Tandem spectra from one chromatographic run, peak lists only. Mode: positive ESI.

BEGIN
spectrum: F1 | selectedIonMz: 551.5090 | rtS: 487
#mass, Intensity
98.986, 11
104.109, 6
125.003, 4
155.011, 18
173.022, 10
184.075, 100
295.303, 4
369.340, 52
370.334, 6
382.337, 7
END

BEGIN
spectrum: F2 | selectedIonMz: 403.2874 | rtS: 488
#mass, Intensity
93.071, 12
99.028, 6
101.044, 7
105.071, 8
113.039, 5
116.018, 22
116.054, 30
119.088, 7
129.068, 5
130.048, 7
143.084, 5
144.012, 7
146.112, 6
157.105, 5
161.131, 5
162.026, 7
238.259, 8
240.270, 40
241.271, 11
252.275, 17
255.218, 7
264.273, 8
265.275, 5
298.260, 100
299.264, 25
300.274, 7
301.262, 5
401.279, 5
END

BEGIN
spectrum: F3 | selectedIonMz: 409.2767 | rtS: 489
#mass, Intensity
96.091, 7
112.999, 100
115.009, 7
144.092, 7
151.076, 17
169.003, 11
169.030, 47
296.241, 6
END

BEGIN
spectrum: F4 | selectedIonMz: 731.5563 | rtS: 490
#mass, Intensity
162.023, 3
184.076, 8
240.272, 6
298.267, 15
299.265, 4
353.271, 5
377.272, 39
378.275, 7
384.262, 9
401.288, 100
402.291, 24
403.287, 30
404.287, 4
END

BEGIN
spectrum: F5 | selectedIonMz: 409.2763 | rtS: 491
#mass, Intensity
93.073, 12
95.087, 13
98.985, 5
105.071, 5
107.074, 4
109.104, 4
113.002, 100
115.000, 6
119.094, 5
121.104, 10
133.101, 5
134.110, 6
135.092, 4
145.099, 10
169.029, 25
175.148, 12
185.136, 9
191.110, 8
204.188, 5
213.178, 5
227.176, 5
235.168, 5
244.130, 5
266.288, 4
333.273, 4
END

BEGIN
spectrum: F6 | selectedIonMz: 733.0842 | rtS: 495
#mass, Intensity
247.245, 8
265.258, 19
266.262, 5
339.295, 18
340.302, 5
357.307, 31
358.313, 7
379.289, 100
380.292, 11
END

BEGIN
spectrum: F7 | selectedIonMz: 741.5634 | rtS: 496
#mass, Intensity
121.994, 6
184.079, 15
247.254, 7
253.144, 14
254.143, 8
265.257, 34
339.298, 21
357.309, 11
379.242, 8
379.291, 48
380.293, 100
381.293, 50
382.304, 18
384.269, 18
385.272, 97
385.771, 50
386.266, 56
386.330, 7
386.765, 11
387.272, 7
387.318, 9
387.755, 6
411.229, 21
413.226, 48
414.233, 25
415.226, 17
416.228, 10
417.227, 8
END

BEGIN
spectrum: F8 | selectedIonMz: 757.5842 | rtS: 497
#mass, Intensity
184.075, 7
240.271, 4
298.270, 13
384.261, 8
401.288, 100
402.291, 19
403.291, 7
END

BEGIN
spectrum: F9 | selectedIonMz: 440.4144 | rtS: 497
#mass, Intensity
81.072, 6
82.073, 6
84.083, 6
98.985, 19
102.093, 32
103.095, 6
109.101, 7
121.066, 6
123.121, 9
124.120, 5
149.133, 6
155.012, 25
155.983, 6
173.135, 6
183.048, 10
189.168, 8
224.240, 6
243.214, 6
266.282, 15
267.290, 6
283.264, 100
284.270, 14
300.292, 16
313.281, 9
314.280, 12
340.326, 95
341.327, 13
440.421, 15
END

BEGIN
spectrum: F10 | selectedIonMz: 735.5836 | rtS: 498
#mass, Intensity
377.270, 12
378.272, 3
379.285, 100
380.288, 24
381.291, 3
END

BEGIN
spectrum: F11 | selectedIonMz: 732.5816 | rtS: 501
#mass, Intensity
265.256, 9
339.293, 6
357.305, 14
358.308, 3
379.288, 100
380.291, 13
END

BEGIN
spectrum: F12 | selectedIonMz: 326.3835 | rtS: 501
#mass, Intensity
184.212, 13
186.223, 90
187.226, 10
326.385, 100
END

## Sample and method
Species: Mus musculus
Instrument: maXis
Preparation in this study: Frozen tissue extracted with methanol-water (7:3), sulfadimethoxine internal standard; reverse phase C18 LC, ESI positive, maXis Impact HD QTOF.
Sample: method: C18 reverse phase, ESI positive, maXis Impact HD; material: stomach; treatment: vehicle gavage; extract: methanol-water (7:3); health: healthy; background: antibiotic treated (ampicillin, vancomycin, neomycin, metronidazole)
Study: Antibiotic Mice All Tissue
